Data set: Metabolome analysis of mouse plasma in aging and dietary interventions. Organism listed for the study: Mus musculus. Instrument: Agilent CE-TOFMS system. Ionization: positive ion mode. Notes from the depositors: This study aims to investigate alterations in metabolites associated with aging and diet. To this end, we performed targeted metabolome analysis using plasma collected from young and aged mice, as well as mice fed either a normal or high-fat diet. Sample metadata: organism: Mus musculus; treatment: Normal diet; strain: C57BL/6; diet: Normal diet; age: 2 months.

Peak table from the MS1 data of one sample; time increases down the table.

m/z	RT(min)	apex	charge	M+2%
472.905	8.05	3.2e3	-	-
159.112	8.05	2.6e3	-	-
66.540	8.08	3.1e3	-	-
325.272	8.09	7.0e3	-	-
487.359	8.10	4.4e3	-	-
253.215	8.10	4.3e3	-	-
281.248	8.10	4.1e3	-	-
153.030	8.10	2.9e3	-	-
267.229	8.12	6.0e3	-	-
355.281	8.13	8.9e3	-	-
65.724	8.14	9.4e3	-	-
67.025	8.15	2.5e3	-	-
413.323	8.18	5.2e3	-	-
200.955	8.22	2.9e3	-	-
225.074	8.23	2.9e3	-	-
66.427	8.24	4.3e3	-	-
93.057	8.24	3.1e3	-	-
385.298	8.24	2.9e3	-	-
312.261	8.24	2.4e3	-	-
64.980	8.25	3.6e3	-	-
297.239	8.27	5.6e3	-	-
369.301	8.29	7.1e3	-	-
91.040	8.30	8.0e3	-	-
267.234	8.30	5.3e3	-	-
245.189	8.30	2.6e3	-	-
64.976	8.32	3.4e3	-	-
65.789	8.33	1.1e4	-	-
341.266	8.33	5.1e3	-	-
149.007	8.38	1.2e4	-	-
66.182	8.38	1.1e4	-	-
267.228	8.38	5.0e3	-	-
385.298	8.39	3.0e3	-	-
165.004	8.43	2.5e3	-	-
122.059	8.43	2.3e3	-	-
65.841	8.44	1.1e4	-	-
93.054	8.45	4.1e3	-	-
67.200	8.47	2.8e3	-	-
83.035	8.48	2.3e3	-	-
66.371	8.49	6.1e3	-	-
116.986	8.51	4.7e3	-	-
65.836	8.52	1.1e4	-	-
83.149	8.57	2.6e3	-	-
182.033	8.57	2.4e3	-	-
164.992	8.57	2.3e3	-	-
153.036	8.58	6.7e3	-	-
66.549	8.59	4.8e3	-	-
147.041	8.60	6.4e3	-	-
297.245	8.61	3.1e3	-	-
87.008	8.61	2.4e3	-	-
165.023	8.62	6.1e3	-	-
203.078	8.63	9.5e3	1	19
119.020	8.63	6.8e3	-	-
104.005	8.63	3.9e3	-	-
66.941	8.63	3.0e3	-	-
138.032	8.63	2.7e3	-	-
125.043	8.63	2.2e3	-	-
197.002	8.64	2.4e3	-	-
66.643	8.65	4.3e3	-	-
385.290	8.65	2.6e3	-	-
67.332	8.65	2.4e3	-	-
129.033	8.67	1.0e4	-	-
66.230	8.68	7.8e3	-	-
107.072	8.68	3.3e3	-	-
267.234	8.69	3.0e3	-	-
66.625	8.70	4.3e3	-	-
66.160	8.71	1.3e4	-	-
91.040	8.71	5.1e3	-	-
487.358	8.71	3.5e3	-	-
67.436	8.71	2.3e3	-	-
153.035	8.74	8.1e3	-	-
165.007	8.74	2.9e3	-	-
153.007	8.75	8.2e3	-	-
134.997	8.75	7.3e3	-	-
135.028	8.75	4.6e3	-	-
84.962	8.75	3.5e3	-	-
67.025	8.75	3.3e3	-	-
182.033	8.75	3.0e3	-	-
162.990	8.77	5.6e3	-	-
67.002	8.80	3.2e3	-	-
66.907	8.82	3.5e3	-	-
385.298	8.82	2.3e3	-	-
117.010	8.83	3.0e3	-	-
66.024	8.84	8.7e3	-	-
66.596	8.84	4.9e3	-	-
90.979	8.84	2.6e3	-	-
66.160	8.85	1.3e4	-	-
129.033	8.88	1.0e4	-	-
83.149	8.88	2.5e3	-	-
66.771	8.89	3.8e3	-	-
107.069	8.89	3.7e3	-	-
97.202	8.90	2.2e3	-	-
64.932	8.91	2.3e3	-	-
385.291	8.92	2.6e3	1	-
67.299	8.93	2.6e3	-	-
162.990	8.95	3.6e3	-	-
66.681	8.97	4.0e3	-	-
182.038	8.98	2.4e3	-	-
101.009	8.98	2.4e3	-	-
66.950	8.99	3.3e3	-	-
66.028	9.00	8.9e3	-	-
297.239	9.00	2.7e3	-	-
66.253	9.01	7.7e3	-	-
487.358	9.01	3.1e3	1	-
67.276	9.02	2.7e3	-	-
297.245	9.02	2.6e3	-	-
67.242	9.04	2.8e3	-	-
66.540	9.05	5.0e3	-	-
68.017	9.05	4.3e3	-	-
83.149	9.05	2.6e3	-	-
251.080	9.05	2.5e3	-	-
97.216	9.05	2.3e3	-	-
66.822	9.07	3.7e3	-	-
385.298	9.07	2.4e3	-	-
97.172	9.08	3.8e3	-	-
107.069	9.12	3.5e3	-	-
101.013	9.12	2.8e3	-	-
162.990	9.13	4.0e3	-	-
311.260	9.18	4.2e3	-	-
66.756	9.18	3.9e3	-	-
311.254	9.19	4.7e3	-	-
66.253	9.20	8.1e3	-	-
97.171	9.20	5.9e3	-	-
97.207	9.20	3.9e3	-	-
83.149	9.20	2.7e3	-	-
267.234	9.20	2.4e3	-	-
183.211	9.21	2.3e3	-	-
129.033	9.23	1.0e4	-	-
385.291	9.23	2.5e3	-	-
164.984	9.24	2.3e3	-	-
107.073	9.25	3.5e3	-	-
67.181	9.25	3.2e3	-	-
182.033	9.25	2.7e3	-	-
66.399	9.27	5.9e3	-	-
162.990	9.29	5.1e3	-	-
182.038	9.30	2.4e3	-	-
165.014	9.31	2.6e3	-	-
385.298	9.31	2.3e3	-	-
66.160	9.33	1.2e4	-	-
51.106	9.33	2.3e3	-	-
93.054	9.34	4.6e3	-	-
65.822	9.35	1.2e4	-	-
311.260	9.38	4.3e3	-	-
64.951	9.38	2.3e3	-	-
64.016	9.39	2.5e3	-	-
93.050	9.40	4.5e3	-	-
66.983	9.40	3.1e3	-	-
297.245	9.40	2.9e3	-	-
251.073	9.40	2.5e3	-	-
107.069	9.41	3.5e3	-	-
297.238	9.41	2.6e3	-	-
201.112	9.41	2.3e3	-	-
67.171	9.42	3.4e3	-	-
311.254	9.44	4.5e3	-	-
116.996	9.45	5.2e3	-	-
68.016	9.45	3.7e3	-	-
66.813	9.45	3.5e3	-	-
101.009	9.47	2.6e3	-	-
129.029	9.50	1.1e4	-	-
66.253	9.50	7.6e3	-	-
93.089	9.50	4.1e3	-	-
67.238	9.50	2.9e3	-	-
107.072	9.51	3.8e3	-	-
197.229	9.51	2.4e3	-	-
64.895	9.51	2.3e3	-	-
66.343	9.52	6.5e3	-	-
83.149	9.52	2.6e3	-	-
311.254	9.53	4.9e3	-	-
93.054	9.53	4.9e3	-	-
67.200	9.53	3.1e3	-	-
66.785	9.55	3.6e3	-	-
67.167	9.57	3.6e3	-	-
297.239	9.57	2.8e3	-	-
203.084	9.57	2.7e3	-	-
64.020	9.59	3.1e3	-	-
66.865	9.60	3.4e3	-	-
182.033	9.60	2.9e3	-	-
223.108	9.60	2.2e3	-	-
101.013	9.61	2.3e3	-	-
97.211	9.63	2.3e3	-	-
129.033	9.64	1.1e4	-	-
67.408	9.65	2.4e3	-	-
62.061	9.67	6.5e3	-	-
68.072	9.68	2.5e3	-	-
67.365	9.69	2.5e3	-	-
84.962	9.70	2.3e3	-	-
66.295	9.71	7.0e3	-	-
152.130	9.71	2.8e3	-	-
162.991	9.73	3.7e3	-	-
151.094	9.74	5.1e3	-	-
68.018	9.74	4.1e3	-	-
97.171	9.74	3.7e3	-	-
83.149	9.74	2.5e3	-	-
182.038	9.74	2.4e3	-	-
267.228	9.74	2.2e3	-	-
117.010	9.78	2.7e3	-	-
67.257	9.80	2.7e3	-	-
93.050	9.82	4.7e3	-	-
116.986	9.82	4.1e3	-	-
66.281	9.83	7.3e3	-	-
67.025	9.83	3.2e3	-	-
487.358	9.83	3.0e3	-	-
129.029	9.84	1.1e4	-	-
93.091	9.85	5.6e3	-	-
67.323	9.87	2.6e3	-	-
66.893	9.88	3.5e3	-	-
116.997	9.89	5.0e3	-	-
162.995	9.89	3.9e3	-	-
201.117	9.89	2.3e3	-	-
101.009	9.90	2.6e3	-	-
68.067	9.91	2.4e3	-	-
197.229	9.92	2.4e3	-	-
66.559	9.93	4.8e3	-	-
68.018	9.93	3.7e3	-	-
107.069	9.93	3.4e3	-	-
67.181	9.93	3.1e3	-	-
297.238	9.93	2.9e3	-	-
67.276	9.93	2.6e3	-	-
65.930	9.94	1.0e4	-	-
66.879	9.95	3.3e3	-	-
97.171	9.97	4.8e3	-	-
182.033	9.97	2.7e3	-	-
87.084	9.97	2.7e3	-	-
165.006	9.97	2.6e3	-	-
66.535	9.98	4.9e3	-	-
64.980	9.98	2.8e3	-	-
66.230	9.99	7.9e3	-	-
66.643	9.99	4.3e3	-	-
251.073	9.99	2.4e3	-	-
93.050	10.01	4.5e3	-	-
68.021	10.01	4.0e3	-	-
66.455	10.02	5.6e3	-	-
67.025	10.02	3.2e3	-	-
66.544	10.03	4.7e3	-	-
64.933	10.03	2.5e3	-	-
98.062	10.04	2.3e3	-	-
107.072	10.05	3.4e3	-	-
152.138	10.05	2.8e3	-	-
251.073	10.08	2.4e3	-	-
66.356	10.09	6.2e3	-	-
385.297	10.09	2.3e3	-	-
64.770	10.13	2.2e3	-	-
182.037	10.15	3.1e3	-	-
84.962	10.17	2.6e3	-	-
101.009	10.17	2.4e3	-	-
164.984	10.17	2.4e3	-	-
116.996	10.18	5.2e3	-	-
165.014	10.18	2.4e3	-	-
107.069	10.19	3.6e3	-	-
83.149	10.19	2.5e3	-	-
65.818	10.20	1.2e4	-	-
51.106	10.20	2.3e3	-	-
129.033	10.21	9.9e3	-	-
182.032	10.21	2.5e3	-	-
297.245	10.22	2.5e3	-	-
66.206	10.23	9.7e3	-	-
106.087	10.23	2.3e3	-	-
116.986	10.24	3.5e3	-	-
66.907	10.24	3.3e3	-	-
385.297	10.25	2.4e3	-	-
66.305	10.27	7.0e3	-	-
385.291	10.27	2.3e3	-	-
71.071	10.29	8.1e3	-	-
57.053	10.29	4.4e3	-	-
141.111	10.29	3.2e3	-	-
182.038	10.30	2.7e3	-	-
101.012	10.30	2.7e3	-	-
116.996	10.31	5.8e3	-	-
311.254	10.31	5.0e3	-	-
135.028	10.31	3.7e3	-	-
165.008	10.31	2.6e3	-	-
64.019	10.32	2.9e3	-	-
66.390	10.33	5.7e3	-	-
67.219	10.33	3.0e3	-	-
66.493	10.34	5.2e3	-	-
152.130	10.34	3.3e3	-	-
117.092	10.35	9.2e3	-	-
288.254	10.35	6.2e3	-	-
161.059	10.35	4.6e3	-	-
64.951	10.35	2.3e3	-	-
129.033	10.38	9.3e3	-	-
68.998	10.38	5.5e3	-	-
93.054	10.38	4.6e3	-	-
66.160	10.39	1.3e4	-	-
65.846	10.40	1.1e4	-	-
68.021	10.43	3.9e3	-	-
67.479	10.43	2.4e3	-	-
68.076	10.44	2.8e3	-	-
93.050	10.45	4.1e3	-	-
66.455	10.49	5.6e3	-	-
84.077	10.50	2.5e3	-	-
129.032	10.52	9.5e3	-	-
107.072	10.53	3.7e3	-	-
67.025	10.54	3.2e3	-	-
93.050	10.57	4.2e3	-	-
413.331	10.57	3.3e3	-	-
101.009	10.57	2.5e3	-	-
385.290	10.58	2.4e3	-	-
66.766	10.59	3.9e3	-	-
129.029	10.60	1.0e4	-	-
66.568	10.60	4.8e3	-	-
116.986	10.60	4.5e3	-	-
100.076	10.60	3.0e3	-	-
487.358	10.62	2.9e3	-	-
183.215	10.65	2.3e3	-	-
65.785	10.69	1.2e4	-	-
66.582	10.69	4.8e3	-	-
66.785	10.69	4.1e3	-	-
68.018	10.69	4.0e3	-	-
297.238	10.69	2.9e3	-	-
67.294	10.69	2.7e3	-	-
66.160	10.70	1.2e4	-	-
51.106	10.70	2.4e3	-	-
129.033	10.71	1.0e4	-	-
93.050	10.71	4.4e3	-	-
116.986	10.71	3.5e3	-	-
125.039	10.71	2.9e3	-	-
267.228	10.71	2.8e3	-	-
66.465	10.72	5.7e3	-	-
421.354	10.73	2.4e3	-	-
116.996	10.74	5.2e3	-	-
68.023	10.74	4.0e3	-	-
223.102	10.74	2.3e3	-	-
55.037	10.75	1.0e4	-	-
179.029	10.75	3.5e3	-	-
66.865	10.75	3.4e3	-	-
87.084	10.77	2.3e3	-	-
65.883	10.79	1.1e4	-	-
66.601	10.79	4.7e3	-	-
251.073	10.79	2.5e3	-	-
66.182	10.81	1.2e4	-	-
66.728	10.81	3.9e3	-	-
66.955	10.82	3.2e3	-	-
182.032	10.82	2.7e3	-	-
65.958	10.84	8.9e3	-	-
65.888	10.87	9.9e3	-	-
88.066	10.87	6.3e3	-	-
68.018	10.89	3.7e3	-	-
67.030	10.89	3.0e3	-	-
66.028	10.91	8.5e3	-	-
97.172	10.91	5.2e3	-	-
97.203	10.91	3.3e3	-	-
66.512	10.92	5.2e3	-	-
51.106	10.92	2.4e3	-	-
66.206	10.93	9.8e3	-	-
67.474	10.94	2.3e3	-	-
93.054	10.95	4.0e3	-	-
66.258	10.97	7.7e3	-	-
162.990	10.97	3.4e3	-	-
101.009	10.98	2.6e3	-	-
66.907	11.00	3.4e3	-	-
67.271	11.02	2.7e3	-	-
129.029	11.04	1.0e4	-	-
311.260	11.04	4.6e3	-	-
66.813	11.04	3.7e3	-	-
182.038	11.04	2.3e3	-	-
66.926	11.05	3.2e3	-	-
297.238	11.07	2.8e3	-	-
83.149	11.08	2.6e3	-	-
311.254	11.09	4.3e3	-	-
64.021	11.11	2.9e3	-	-
66.766	11.12	4.0e3	-	-
162.995	11.13	3.5e3	-	-
68.021	11.14	4.1e3	-	-
114.067	11.15	1.1e4	-	-
66.794	11.15	3.6e3	-	-
66.888	11.17	3.5e3	-	-
487.366	11.17	2.6e3	-	-
385.290	11.17	2.5e3	-	-
107.069	11.18	3.7e3	-	-
65.794	11.20	1.3e4	-	-
65.855	11.20	1.1e4	-	-
68.075	11.20	2.4e3	-	-
90.057	11.21	2.3e3	-	-
66.276	11.22	7.3e3	-	-
67.266	11.23	3.0e3	-	-
116.986	11.24	4.2e3	-	-
267.228	11.24	2.3e3	-	-
55.037	11.25	1.0e4	-	-
66.738	11.25	4.0e3	-	-
425.219	11.27	7.0e3	-	-
107.073	11.27	3.6e3	-	-
67.021	11.27	3.2e3	-	-
129.033	11.28	1.0e4	-	-
123.056	11.28	4.2e3	-	-
67.209	11.28	3.0e3	-	-
267.234	11.28	2.3e3	-	-
66.314	11.29	6.8e3	-	-
66.625	11.29	4.4e3	-	-
66.780	11.29	3.8e3	-	-
65.935	11.30	9.5e3	-	-
487.358	11.30	3.0e3	-	-
66.512	11.32	5.2e3	-	-
311.254	11.32	4.6e3	-	-
117.011	11.33	2.3e3	-	-
66.230	11.34	7.9e3	-	-
487.366	11.34	2.8e3	-	-
107.069	11.35	3.6e3	-	-
197.229	11.35	2.4e3	-	-
64.016	11.38	2.6e3	-	-
183.211	11.38	2.5e3	-	-
